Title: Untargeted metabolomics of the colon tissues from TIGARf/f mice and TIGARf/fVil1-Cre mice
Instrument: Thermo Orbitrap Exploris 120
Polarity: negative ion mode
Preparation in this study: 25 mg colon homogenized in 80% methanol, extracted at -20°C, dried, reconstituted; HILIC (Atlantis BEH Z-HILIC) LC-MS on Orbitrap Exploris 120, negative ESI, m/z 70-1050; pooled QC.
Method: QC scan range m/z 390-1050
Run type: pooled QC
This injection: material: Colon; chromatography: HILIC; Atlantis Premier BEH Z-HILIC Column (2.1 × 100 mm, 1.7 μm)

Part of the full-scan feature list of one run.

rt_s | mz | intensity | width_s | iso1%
188 | 818.8816 | 1.2e4 | 35 | -
189 | 481.9828 | 4.3e4 | 37 | -
189 | 399.9792 | 1.8e4 | 37 | -
189 | 572.9545 | 1.2e4 | 35 | -
189 | 691.9211 | 2.0e4 | 35 | -
189 | 440.8947 | 1.1e4 | 36 | -
190 | 398.9814 | 2.4e4 | 36 | -
192 | 442.0680 | 2.1e4 | 3 | -
192 | 606.0749 | 1.6e4 | 3 | -
192 | 524.0716 | 1.5e4 | 3 | -
192 | 688.0778 | 1.3e4 | 3 | -
194 | 458.9372 | 1.2e4 | 34 | -
195 | 463.0119 | 5.7e4 | 36 | -
195 | 405.9741 | 1.6e4 | 37 | -
195 | 483.9594 | 1.6e4 | 35 | -
195 | 766.9327 | 1.1e4 | 26 | -
195 | 447.0343 | 2.2e4 | 33 | -
195 | 642.9918 | 1.2e4 | 34 | -
195 | 563.9876 | 1.1e4 | 34 | -
195 | 667.9574 | 1.1e4 | 34 | -
196 | 480.9848 | 5.0e4 | 36 | -
196 | 482.9807 | 2.2e4 | 34 | -
196 | 814.9856 | 2.0e4 | 31 | -
196 | 487.9774 | 1.8e4 | 35 | -
196 | 852.9543 | 1.7e4 | 24 | -
196 | 724.9127 | 1.4e4 | 36 | 40
196 | 457.9395 | 1.1e4 | 37 | -
197 | 562.9881 | 2.1e4 | 33 | -
197 | 520.9695 | 1.2e4 | 36 | -
197 | 644.9912 | 1.5e4 | 34 | 55
198 | 448.0575 | 2.0e4 | 4 | -
198 | 530.0613 | 1.4e4 | 3 | -
198 | 664.9840 | 1.2e4 | 30 | -
199 | 627.0182 | 3.2e4 | 37 | -
199 | 456.9404 | 1.6e4 | 35 | -
199 | 668.9514 | 2.1e4 | 33 | 36
199 | 522.8984 | 1.2e4 | 35 | -
199 | 653.8997 | 1.2e4 | 33 | -
200 | 830.9579 | 1.5e4 | 32 | -
200 | 569.9808 | 2.8e4 | 36 | -
200 | 808.9130 | 1.4e4 | 32 | -
200 | 749.8791 | 1.4e4 | 36 | -
201 | 593.9424 | 2.3e4 | 34 | -
201 | 733.9857 | 1.6e4 | 32 | -
201 | 654.8753 | 1.5e4 | 37 | -
201 | 626.9350 | 1.3e4 | 36 | -
201 | 896.9889 | 1.2e4 | 24 | -
201 | 855.9282 | 1.2e4 | 30 | -
201 | 815.9069 | 2.2e4 | 32 | -
201 | 495.9648 | 1.8e4 | 33 | -
201 | 650.9789 | 1.8e4 | 34 | -
201 | 712.9635 | 1.7e4 | 24 | -
201 | 773.9256 | 1.6e4 | 31 | -
201 | 569.8976 | 1.3e4 | 36 | -
202 | 760.9246 | 1.5e4 | 33 | -
202 | 654.9579 | 1.4e4 | 33 | -
202 | 910.9139 | 1.3e4 | 24 | -
202 | 604.9019 | 1.1e4 | 15 | -
203 | 529.9626 | 2.9e4 | 34 | -
203 | 770.9531 | 2.3e4 | 29 | -
203 | 662.9450 | 2.0e4 | 31 | -
203 | 790.9406 | 1.6e4 | 36 | -
203 | 614.9398 | 1.5e4 | 35 | -
203 | 726.9108 | 1.5e4 | 32 | -
203 | 426.9611 | 1.5e4 | 33 | -
203 | 921.9559 | 1.5e4 | 25 | -
203 | 669.9228 | 1.1e4 | 34 | -
203 | 636.0101 | 5.6e4 | 33 | -
203 | 567.0061 | 4.9e4 | 35 | -
203 | 741.9745 | 4.1e4 | 28 | -
203 | 757.9496 | 3.7e4 | 32 | -
203 | 731.0127 | 2.4e4 | 29 | -
203 | 556.9807 | 2.2e4 | 33 | -
203 | 720.9017 | 2.0e4 | 35 | -
203 | 678.9206 | 2.0e4 | 34 | -
203 | 545.9363 | 1.5e4 | 36 | -
203 | 832.9604 | 1.3e4 | 25 | -
203 | 460.9582 | 1.3e4 | 31 | -
203 | 667.8760 | 1.3e4 | 34 | -
203 | 791.8610 | 1.3e4 | 25 | -
203 | 449.9559 | 1.2e4 | 31 | -
203 | 613.9629 | 1.1e4 | 33 | -
203 | 524.9960 | 1.1e4 | 34 | -
203 | 900.8842 | 1.1e4 | 15 | -
204 | 659.9717 | 4.5e4 | 32 | -
204 | 492.9904 | 4.3e4 | 30 | -
204 | 690.9944 | 3.1e4 | 22 | 23
204 | 485.0028 | 2.8e4 | 35 | -
204 | 708.9358 | 1.9e4 | 36 | -
204 | 693.9672 | 1.9e4 | 25 | -
204 | 828.9110 | 1.6e4 | 23 | -
204 | 664.9014 | 1.6e4 | 34 | -
204 | 591.0241 | 1.5e4 | 16 | -
204 | 450.9338 | 1.4e4 | 37 | -
204 | 934.9573 | 1.3e4 | 26 | -
204 | 606.9409 | 1.3e4 | 33 | -
204 | 650.0133 | 1.2e4 | 29 | 47
204 | 836.9792 | 4.8e4 | 24 | 23
204 | 675.9462 | 4.2e4 | 33 | -
204 | 509.0217 | 3.0e4 | 25 | -
204 | 413.9614 | 2.3e4 | 34 | -
204 | 402.9995 | 2.3e4 | 36 | -
204 | 718.0126 | 2.1e4 | 32 | -
204 | 744.9484 | 1.9e4 | 25 | -
204 | 553.9233 | 1.8e4 | 26 | -
204 | 976.9395 | 1.8e4 | 15 | -
204 | 748.9566 | 1.7e4 | 35 | -
204 | 532.9372 | 1.4e4 | 34 | -
204 | 684.9258 | 1.3e4 | 33 | -
204 | 511.9390 | 1.2e4 | 24 | -
204 | 719.9266 | 1.2e4 | 31 | -
204 | 842.9278 | 1.1e4 | 22 | -
205 | 648.9273 | 5.0e4 | 26 | 13
205 | 903.0058 | 3.3e4 | 15 | -
205 | 733.9037 | 3.0e4 | 36 | -
205 | 577.9686 | 2.8e4 | 30 | -
205 | 839.9528 | 2.5e4 | 30 | -
205 | 688.9473 | 2.5e4 | 30 | -
205 | 823.9772 | 2.4e4 | 24 | -
205 | 799.9316 | 2.1e4 | 31 | -
205 | 638.8989 | 1.9e4 | 36 | -
205 | 746.9060 | 1.8e4 | 25 | -
205 | 702.9323 | 1.6e4 | 31 | -
205 | 696.9894 | 1.6e4 | 18 | -
205 | 826.9522 | 1.1e4 | 33 | -
205 | 611.9654 | 3.5e4 | 32 | -
205 | 651.9839 | 3.2e4 | 34 | 19
205 | 635.9262 | 3.2e4 | 32 | -
205 | 624.9652 | 3.1e4 | 33 | -
205 | 427.0183 | 2.7e4 | 32 | -
205 | 732.9822 | 2.6e4 | 35 | -
205 | 522.9516 | 1.9e4 | 35 | -
205 | 508.9644 | 1.8e4 | 32 | -
205 | 604.9537 | 1.6e4 | 35 | -
205 | 794.9669 | 1.5e4 | 18 | -
205 | 778.9931 | 1.5e4 | 9 | -
205 | 905.9797 | 1.4e4 | 22 | -
205 | 735.9043 | 1.3e4 | 33 | -
205 | 890.9158 | 1.3e4 | 25 | -
205 | 802.9068 | 1.2e4 | 35 | -
205 | 881.9349 | 1.2e4 | 26 | -
205 | 637.9260 | 1.2e4 | 31 | -
205 | 872.9441 | 1.1e4 | 36 | -
206 | 730.9306 | 5.7e4 | 27 | 14
206 | 715.0388 | 5.3e4 | 25 | 23
206 | 590.9677 | 4.4e4 | 32 | -
206 | 717.9286 | 3.4e4 | 31 | -
206 | 878.9620 | 3.0e4 | 15 | 25
206 | 894.9376 | 2.9e4 | 25 | -
206 | 918.9817 | 2.8e4 | 23 | 32
206 | 638.9831 | 2.2e4 | 31 | -
206 | 788.8898 | 2.1e4 | 18 | -
206 | 542.9617 | 2.0e4 | 34 | -
206 | 566.9231 | 2.0e4 | 31 | -
206 | 706.9688 | 1.8e4 | 25 | -
206 | 440.9486 | 1.8e4 | 36 | -
206 | 693.8844 | 1.8e4 | 33 | -
206 | 798.9564 | 1.7e4 | 15 | -
206 | 750.9558 | 1.7e4 | 31 | 48
206 | 985.0090 | 1.6e4 | 14 | -
206 | 755.9786 | 1.6e4 | 25 | 54
206 | 1000.9826 | 1.5e4 | 15 | -
206 | 626.9647 | 1.2e4 | 25 | -
206 | 896.9324 | 1.1e4 | 15 | -
206 | 692.9920 | 1.1e4 | 28 | -
207 | 796.9590 | 4.9e4 | 20 | -
207 | 812.9344 | 3.8e4 | 25 | 21
207 | 651.9011 | 3.0e4 | 34 | -
207 | 627.9394 | 2.1e4 | 34 | -
207 | 960.9649 | 1.6e4 | 14 | -
207 | 897.9097 | 1.4e4 | 30 | -
207 | 709.9413 | 1.4e4 | 34 | -
207 | 686.9568 | 1.2e4 | 16 | 51
207 | 552.9461 | 1.2e4 | 20 | -
207 | 550.9482 | 3.3e4 | 24 | -
207 | 447.9590 | 3.3e4 | 36 | -
207 | 772.9135 | 3.1e4 | 11 | -
207 | 446.9814 | 2.3e4 | 28 | -
207 | 666.9515 | 2.2e4 | 33 | -
207 | 528.9856 | 2.0e4 | 29 | -
207 | 708.8828 | 1.9e4 | 30 | -
207 | 774.9129 | 1.9e4 | 14 | -
207 | 854.9159 | 1.8e4 | 15 | -
207 | 870.8932 | 1.4e4 | 24 | -
207 | 790.8865 | 1.4e4 | 26 | -
207 | 872.8887 | 1.3e4 | 21 | -
207 | 831.8829 | 1.3e4 | 31 | -
207 | 775.8859 | 1.2e4 | 29 | -
207 | 711.8574 | 1.2e4 | 33 | -
207 | 484.9781 | 1.2e4 | 31 | -
207 | 856.9163 | 1.1e4 | 15 | -
207 | 952.8992 | 1.1e4 | 17 | -
207 | 695.8823 | 1.1e4 | 25 | -
208 | 690.9112 | 3.9e4 | 16 | -
208 | 608.9083 | 3.2e4 | 11 | -
208 | 706.8855 | 2.9e4 | 26 | -
208 | 420.9399 | 2.9e4 | 3 | -
208 | 584.9476 | 2.8e4 | 17 | -
208 | 692.9089 | 2.4e4 | 14 | -
208 | 666.8673 | 2.3e4 | 3 | -
208 | 624.8824 | 2.2e4 | 23 | -
208 | 586.9444 | 2.1e4 | 16 | -
208 | 502.9438 | 2.0e4 | 17 | -
208 | 422.9368 | 1.7e4 | 5 | -
208 | 709.8587 | 1.7e4 | 35 | -
208 | 611.8825 | 1.7e4 | 26 | -
208 | 423.9144 | 1.6e4 | 3 | -
208 | 682.8415 | 1.6e4 | 3 | -
208 | 504.9411 | 1.5e4 | 10 | -
208 | 642.9090 | 1.5e4 | 32 | -
208 | 627.8565 | 1.1e4 | 36 | -
208 | 613.8800 | 1.1e4 | 13 | -
208 | 560.9033 | 2.0e4 | 2 | -
208 | 562.8997 | 1.9e4 | 2 | -
208 | 584.8646 | 1.9e4 | 2 | -
208 | 620.8601 | 1.3e4 | 3 | -
208 | 563.8772 | 1.1e4 | 2 | -
209 | 866.4363 | 2.1e4 | 3 | -
210 | 859.3676 | 4.9e4 | 2 | -
210 | 852.3836 | 4.6e4 | 3 | -
210 | 674.5146 | 4.3e4 | 3 | -
210 | 912.3395 | 4.1e4 | 3 | -
210 | 894.3314 | 3.6e4 | 2 | -
210 | 914.3325 | 2.9e4 | 3 | -
210 | 668.4675 | 1.7e4 | 2 | -
210 | 807.4389 | 1.3e4 | 3 | -
210 | 1006.2369 | 5.7e4 | 3 | -
210 | 698.4730 | 5.7e4 | 3 | 20
210 | 710.4527 | 5.6e4 | 3 | -
210 | 690.4875 | 5.5e4 | 3 | -
210 | 924.3137 | 5.5e4 | 3 | 62
210 | 936.2982 | 5.5e4 | 2 | 66
210 | 838.3785 | 5.4e4 | 2 | -
210 | 774.4317 | 5.4e4 | 2 | 76
210 | 650.4971 | 5.4e4 | 3 | -
210 | 712.4500 | 5.4e4 | 3 | -
210 | 932.3020 | 5.0e4 | 3 | 70
210 | 685.4939 | 4.9e4 | 2 | -
210 | 782.4185 | 4.9e4 | 2 | -
210 | 862.3657 | 4.9e4 | 2 | 76
210 | 783.4133 | 4.8e4 | 2 | 54
210 | 860.3692 | 4.8e4 | 2 | -
210 | 980.2785 | 4.8e4 | 2 | -
210 | 957.2872 | 4.6e4 | 2 | 88
210 | 1034.2439 | 4.6e4 | 2 | -
210 | 773.4289 | 4.5e4 | 2 | -
210 | 942.2866 | 4.4e4 | 3 | 78
210 | 849.3558 | 4.3e4 | 2 | -
210 | 888.3263 | 4.2e4 | 3 | -
210 | 780.4187 | 4.1e4 | 2 | -
210 | 920.3256 | 4.0e4 | 2 | 77
210 | 748.4459 | 4.0e4 | 3 | -
210 | 467.1735 | 4.0e4 | 3 | -
210 | 688.4928 | 3.9e4 | 2 | -
210 | 758.4283 | 3.9e4 | 3 | -
210 | 910.3391 | 3.8e4 | 3 | -
210 | 706.4589 | 3.8e4 | 2 | -
210 | 1033.2195 | 3.7e4 | 2 | -
210 | 687.4907 | 3.7e4 | 2 | -
210 | 906.3146 | 3.6e4 | 2 | -
210 | 940.2871 | 3.5e4 | 2 | -
210 | 955.2868 | 3.5e4 | 2 | -
210 | 830.4923 | 3.5e4 | 3 | -
210 | 882.3265 | 3.4e4 | 2 | -
210 | 608.5124 | 3.4e4 | 3 | -
210 | 771.4309 | 3.4e4 | 2 | -
210 | 791.3978 | 3.1e4 | 2 | -
210 | 962.2736 | 3.1e4 | 2 | -
210 | 765.4437 | 3.0e4 | 2 | -
210 | 844.4688 | 3.0e4 | 3 | -
210 | 904.3165 | 3.0e4 | 2 | -
210 | 856.3696 | 3.0e4 | 2 | -
210 | 815.4999 | 2.9e4 | 3 | -
210 | 819.4942 | 2.9e4 | 3 | -
210 | 961.2752 | 2.8e4 | 2 | -
210 | 807.3965 | 2.7e4 | 2 | -
210 | 975.2782 | 2.7e4 | 2 | -
210 | 829.3918 | 2.6e4 | 2 | -
210 | 648.4989 | 2.5e4 | 2 | -
210 | 614.5292 | 2.5e4 | 2 | -
210 | 787.4031 | 2.4e4 | 2 | -
210 | 670.4940 | 2.3e4 | 2 | -
210 | 606.5152 | 2.2e4 | 2 | -
210 | 850.4617 | 2.1e4 | 3 | -
210 | 401.0868 | 2.0e4 | 4 | -
210 | 402.6884 | 2.0e4 | 3 | -
210 | 554.5736 | 1.9e4 | 2 | -
210 | 550.5540 | 1.7e4 | 2 | -
211 | 532.5826 | 5.8e4 | 3 | -
211 | 994.2552 | 5.8e4 | 2 | 88
211 | 884.3261 | 5.7e4 | 3 | 70
211 | 756.4312 | 5.5e4 | 3 | -
211 | 708.4556 | 5.4e4 | 3 | -
211 | 842.3433 | 5.3e4 | 3 | -
211 | 874.3437 | 5.3e4 | 3 | 80
211 | 768.4090 | 5.2e4 | 3 | -
211 | 897.3298 | 5.0e4 | 2 | -
211 | 440.6790 | 4.9e4 | 3 | -
211 | 898.3329 | 4.8e4 | 2 | 90
211 | 640.5147 | 4.7e4 | 3 | -
211 | 684.4974 | 4.7e4 | 2 | -
211 | 448.6671 | 4.6e4 | 3 | -
211 | 508.6229 | 4.5e4 | 3 | -
211 | 1021.2295 | 4.4e4 | 2 | -
211 | 665.4999 | 4.2e4 | 2 | -
211 | 740.4582 | 4.2e4 | 3 | -
211 | 686.4946 | 4.2e4 | 2 | -
211 | 1024.2534 | 4.1e4 | 3 | -
211 | 846.4660 | 4.1e4 | 3 | -
211 | 965.2745 | 4.0e4 | 2 | -
211 | 956.2884 | 4.0e4 | 2 | -
211 | 476.6211 | 3.9e4 | 3 | -
211 | 598.5299 | 3.9e4 | 3 | -
211 | 624.5409 | 3.9e4 | 3 | -
211 | 964.2730 | 3.8e4 | 2 | -
211 | 833.4687 | 3.8e4 | 3 | -
211 | 538.5740 | 3.8e4 | 3 | -
211 | 456.6528 | 3.8e4 | 3 | -
211 | 1020.2170 | 3.7e4 | 2 | -
211 | 848.4632 | 3.7e4 | 3 | -
211 | 865.3533 | 3.6e4 | 2 | -
211 | 789.4031 | 3.6e4 | 2 | -
211 | 1036.2433 | 3.6e4 | 2 | -
211 | 657.5135 | 3.5e4 | 2 | -
211 | 846.3406 | 3.4e4 | 2 | -
211 | 915.3075 | 3.3e4 | 2 | -
211 | 474.6242 | 3.2e4 | 3 | -
211 | 835.3815 | 3.2e4 | 2 | -
211 | 610.5093 | 3.2e4 | 3 | -
211 | 835.4674 | 3.1e4 | 3 | -
211 | 903.3187 | 3.1e4 | 2 | -
211 | 626.5377 | 3.1e4 | 3 | -
211 | 831.4709 | 2.9e4 | 2 | -
211 | 478.6183 | 2.9e4 | 3 | -
211 | 701.4679 | 2.8e4 | 2 | -
211 | 588.5445 | 2.7e4 | 3 | -
211 | 403.1420 | 2.5e4 | 2 | -
211 | 855.3488 | 2.5e4 | 2 | -
211 | 1027.2242 | 2.5e4 | 2 | -
211 | 1041.2179 | 2.5e4 | 2 | -
211 | 655.5164 | 2.4e4 | 2 | -
211 | 726.4262 | 2.3e4 | 2 | -
211 | 691.4815 | 2.3e4 | 2 | -
211 | 568.5791 | 2.2e4 | 3 | -
211 | 612.5334 | 2.2e4 | 2 | -
211 | 628.5345 | 2.2e4 | 2 | -
211 | 400.6914 | 2.2e4 | 3 | -
211 | 821.4916 | 2.2e4 | 2 | -
211 | 530.5856 | 2.1e4 | 2 | -
211 | 584.5524 | 2.1e4 | 3 | -
211 | 764.4135 | 2.0e4 | 3 | -
211 | 642.5110 | 1.9e4 | 2 | -
211 | 630.5020 | 1.7e4 | 2 | -
211 | 656.4866 | 1.6e4 | 2 | -
211 | 716.4463 | 1.4e4 | 2 | -
211 | 428.9771 | 1.4e4 | 4 | -
211 | 813.5029 | 1.2e4 | 2 | -
211 | 877.3385 | 5.7e4 | 2 | -
211 | 652.4936 | 5.5e4 | 3 | -
211 | 770.4052 | 5.4e4 | 3 | -
211 | 790.4305 | 5.4e4 | 3 | -
211 | 833.3857 | 5.4e4 | 2 | -
211 | 1038.2339 | 5.0e4 | 2 | -
211 | 974.2902 | 5.0e4 | 3 | -
211 | 854.3805 | 4.9e4 | 3 | -
211 | 847.3603 | 4.8e4 | 2 | -
211 | 682.5011 | 4.6e4 | 3 | -
211 | 946.2802 | 4.5e4 | 3 | -
211 | 979.2794 | 4.4e4 | 2 | -
211 | 1015.2423 | 4.4e4 | 2 | -
211 | 977.2835 | 4.2e4 | 2 | -
211 | 672.4872 | 4.1e4 | 2 | 54
211 | 1013.2421 | 4.1e4 | 2 | -
211 | 524.5973 | 3.8e4 | 3 | -
211 | 654.4890 | 3.8e4 | 3 | -
211 | 1025.2285 | 3.8e4 | 2 | -
211 | 732.4718 | 3.6e4 | 3 | -
211 | 766.4081 | 3.6e4 | 3 | -
211 | 464.6413 | 3.5e4 | 3 | -
211 | 832.4900 | 3.5e4 | 3 | -
211 | 656.5176 | 3.4e4 | 2 | -
211 | 889.3475 | 3.3e4 | 2 | -
211 | 817.4962 | 3.3e4 | 3 | -
211 | 908.3150 | 3.2e4 | 2 | -
211 | 702.4676 | 3.0e4 | 2 | -
211 | 953.2833 | 2.9e4 | 2 | -
211 | 742.4543 | 2.8e4 | 3 | -
211 | 714.4461 | 2.7e4 | 3 | -
211 | 1011.2380 | 2.6e4 | 2 | -
211 | 777.4185 | 2.5e4 | 2 | -
211 | 834.4880 | 2.5e4 | 2 | -
211 | 828.4954 | 2.5e4 | 3 | -
211 | 647.5291 | 2.5e4 | 2 | 64
211 | 630.5311 | 2.4e4 | 3 | -
211 | 837.4642 | 2.3e4 | 3 | -
211 | 749.4301 | 2.3e4 | 2 | -
211 | 667.4978 | 2.2e4 | 2 | 66
211 | 741.4459 | 1.7e4 | 2 | -
211 | 614.5562 | 1.5e4 | 3 | -
212 | 862.4400 | 2.2e4 | 3 | -
